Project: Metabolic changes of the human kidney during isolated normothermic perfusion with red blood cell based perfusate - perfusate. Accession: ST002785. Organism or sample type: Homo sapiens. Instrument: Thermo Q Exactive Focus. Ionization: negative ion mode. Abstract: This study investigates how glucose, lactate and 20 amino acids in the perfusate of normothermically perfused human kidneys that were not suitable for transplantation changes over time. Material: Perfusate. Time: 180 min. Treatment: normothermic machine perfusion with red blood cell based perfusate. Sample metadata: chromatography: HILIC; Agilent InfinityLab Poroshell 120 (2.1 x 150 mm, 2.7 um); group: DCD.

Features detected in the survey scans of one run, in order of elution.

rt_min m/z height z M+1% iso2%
13.06 185.154 3.7e4 - - -
13.06 407.838 2.8e4 - - -
13.07 193.023 6.0e4 - - -
13.07 175.005 5.2e4 - - -
13.07 76.979 4.7e4 - - -
13.07 174.907 6.0e4 - - -
13.07 169.086 3.3e4 - - -
13.08 85.029 6.4e4 - - -
13.08 444.076 3.6e4 - - -
13.08 162.893 3.2e4 - - -
13.09 291.895 9.9e4 - - -
13.09 111.008 8.4e4 - - -
13.09 199.957 3.0e4 - - -
13.09 207.138 2.9e4 - - -
13.09 329.030 5.2e4 - - -
13.09 202.035 4.9e4 - - -
13.10 117.056 3.4e4 - - -
13.10 272.933 1.2e5 - - -
13.11 141.062 1.5e5 - - -
13.11 388.876 6.7e4 - - -
13.11 197.012 4.0e4 - - -
13.12 115.007 2.8e5 - - -
13.12 123.021 1.0e5 - - -
13.12 125.900 5.5e4 - - -
13.12 98.967 4.4e4 - - -
13.12 182.997 3.2e4 - - -
13.13 175.016 2.3e5 - - -
13.13 158.969 3.9e4 - - -
13.14 174.896 2.4e5 - - -
13.15 80.974 2.5e5 - - -
13.15 140.972 1.3e5 - - -
13.16 94.990 9.0e4 - - -
13.16 207.014 4.5e4 - - -
13.16 138.935 4.2e4 - - -
13.16 128.951 3.2e4 - - -
13.17 80.012 8.3e4 - - -
13.17 146.024 3.3e4 - - -
13.19 115.007 2.5e5 - - -
13.19 141.063 7.7e4 - - -
13.20 287.081 2.6e5 - - -
13.20 548.866 2.3e5 - - -
13.20 156.894 4.0e4 - - -
13.22 76.970 4.7e4 - - -
13.23 178.963 3.0e4 - - -
13.23 125.900 4.4e4 - - -
13.23 162.960 3.2e4 - - -
13.24 174.892 1.7e5 - - -
13.24 292.892 8.0e4 - - -
13.26 151.040 3.3e4 - - -
13.26 159.077 3.2e4 - - -
13.27 90.028 4.4e4 - - -
13.27 76.979 3.9e4 - - -
13.27 174.907 4.8e4 - - -
13.29 175.017 2.8e5 - - -
13.29 174.893 2.3e5 - - -
13.29 467.047 7.9e4 - - -
13.29 125.900 4.2e4 - - -
13.30 141.060 6.8e4 - - -
13.30 199.957 3.1e4 - - -
13.31 96.977 5.9e4 - - -
13.31 187.097 3.0e4 - - -
13.32 464.036 1.5e5 - - -
13.32 235.923 2.8e4 - - -
13.33 174.895 2.5e5 - - -
13.33 115.007 2.5e5 1 6 -
13.33 123.021 1.0e5 - - -
13.34 88.988 2.5e5 - - -
13.34 125.900 4.1e4 - - -
13.34 159.077 2.8e4 - - -
13.35 78.958 2.8e5 - - -
13.36 175.005 5.0e4 - - -
13.38 174.893 2.5e5 - - -
13.38 175.022 6.1e4 - - -
13.38 194.409 6.1e4 - - -
13.39 76.979 4.0e4 - - -
13.40 158.127 2.9e4 - - -
13.41 638.005 7.5e4 - - -
13.41 344.319 3.4e4 - - -
13.42 276.886 4.1e4 - - -
13.42 746.808 3.4e4 - - -
13.42 256.938 2.9e4 - - -
13.42 78.958 2.7e5 - - -
13.43 175.018 2.7e5 - - -
13.43 174.907 4.9e4 - - -
13.43 191.055 3.3e4 - - -
13.43 210.088 2.9e4 - - -
13.44 196.914 5.3e4 - - -
13.44 125.900 4.3e4 - - -
13.46 140.972 5.7e4 - - -
13.46 406.840 3.2e4 - - -
13.47 115.007 2.5e5 - - -
13.47 118.999 4.7e4 - - -
13.47 76.979 3.3e4 - - -
13.47 79.957 2.9e4 - - -
13.48 352.924 1.8e5 - - -
13.48 256.947 5.2e4 - - -
13.48 179.056 2.8e4 - - -
13.50 175.022 7.5e4 - - -
13.50 125.900 3.7e4 - - -
13.51 123.902 1.3e5 - - -
13.51 76.970 5.1e4 - - -
13.52 84.009 6.3e4 - - -
13.52 179.056 3.2e4 - - -
13.52 159.077 3.0e4 - - -
13.53 151.040 3.1e4 - - -
13.53 119.000 5.0e4 - - -
13.53 113.024 3.3e4 - - -
13.54 174.895 2.6e5 - - -
13.54 140.972 4.9e4 - - -
13.54 98.972 3.5e4 - - -
13.54 76.979 3.3e4 - - -
13.54 96.977 5.4e4 - - -
13.55 175.017 2.5e5 - - -
13.58 76.979 3.8e4 - - -
13.58 154.965 3.6e4 - - -
13.58 191.055 3.2e4 - - -
13.59 122.033 3.4e4 - - -
13.59 182.997 2.9e4 - - -
13.60 78.958 2.6e5 - - -
13.60 174.899 6.3e4 - - -
13.60 101.061 4.8e4 - - -
13.60 174.906 5.0e4 - - -
13.61 125.900 4.1e4 - - -
13.62 76.970 5.6e4 - - -
13.62 76.979 3.3e4 - - -
13.64 125.900 3.9e4 - - -
13.65 141.063 3.2e4 - - -
13.66 151.041 3.1e4 - - -
13.67 96.977 6.8e4 - - -
13.68 125.900 4.4e4 - - -
13.68 252.944 2.9e4 - - -
13.69 119.070 4.6e4 - - -
13.70 115.007 2.6e5 - - -
13.70 76.979 3.4e4 - - -
13.71 156.894 3.5e4 - - -
13.71 175.005 4.8e4 - - -
13.72 125.900 4.1e4 - - -
13.72 444.031 2.6e5 - - -
13.72 272.924 1.1e5 - - -
13.74 172.088 3.5e4 - - -
13.75 463.044 1.4e5 - - -
13.76 174.893 2.1e5 - - -
13.77 526.884 2.6e5 - - -
13.77 96.977 6.4e4 - - -
13.77 76.970 5.5e4 - - -
13.78 88.988 2.0e5 - - -
13.79 332.909 9.6e4 - - -
13.79 76.970 5.4e4 - - -
13.79 287.397 4.6e4 - - -
13.79 78.958 2.5e5 - - -
13.79 182.988 2.8e4 - - -
13.81 175.006 4.8e4 - - -
13.82 115.007 2.5e5 1 6 -
13.82 76.970 6.0e4 - - -
13.82 125.900 3.9e4 - - -
13.83 130.060 3.0e4 - - -
13.84 101.060 5.2e4 - - -
13.84 78.958 2.4e5 - - -
13.85 96.977 7.1e4 - - -
13.85 83.033 3.2e4 - - -
13.86 174.895 2.5e5 - - -
13.86 200.953 1.1e5 - - -
13.86 140.972 4.3e4 - - -
13.86 76.970 5.5e4 - - -
13.86 125.900 3.6e4 - - -
13.86 465.040 3.1e4 - - -
13.87 78.958 2.5e5 - - -
13.87 96.977 7.5e4 - - -
13.87 175.022 3.4e4 - - -
13.88 201.412 3.7e4 - - -
13.88 185.118 3.1e4 - - -
13.92 78.958 2.7e5 - - -
13.92 445.033 4.3e4 - - -
13.92 156.895 3.5e4 - - -
13.92 140.973 3.3e4 - - -
13.93 174.895 2.3e5 - - -
13.96 96.977 7.0e4 - - -
13.96 145.050 3.0e4 - - -
13.96 78.958 2.5e5 - - -
13.96 175.020 2.3e5 - - -
13.96 141.063 3.7e4 - - -
13.96 76.979 3.2e4 - - -
13.97 96.986 2.8e4 - - -
13.99 175.007 3.8e4 - - -
13.99 174.899 6.0e4 - - -
14.02 119.070 4.9e4 - - -
14.02 80.012 4.1e4 - - -
14.03 78.958 2.6e5 - - -
14.03 76.970 6.0e4 - - -
14.03 213.963 2.9e4 - - -
14.04 115.007 2.4e5 - - -
14.05 78.959 1.7e5 - - -
14.06 125.900 4.4e4 - - -
14.06 175.005 3.9e4 - - -
14.09 115.007 2.3e5 1 9 -
14.10 201.123 2.9e4 - - -
14.10 187.097 2.9e4 - - -
14.11 140.986 6.5e4 - - -
14.11 174.907 5.4e4 - - -
14.11 343.994 3.0e4 - - -
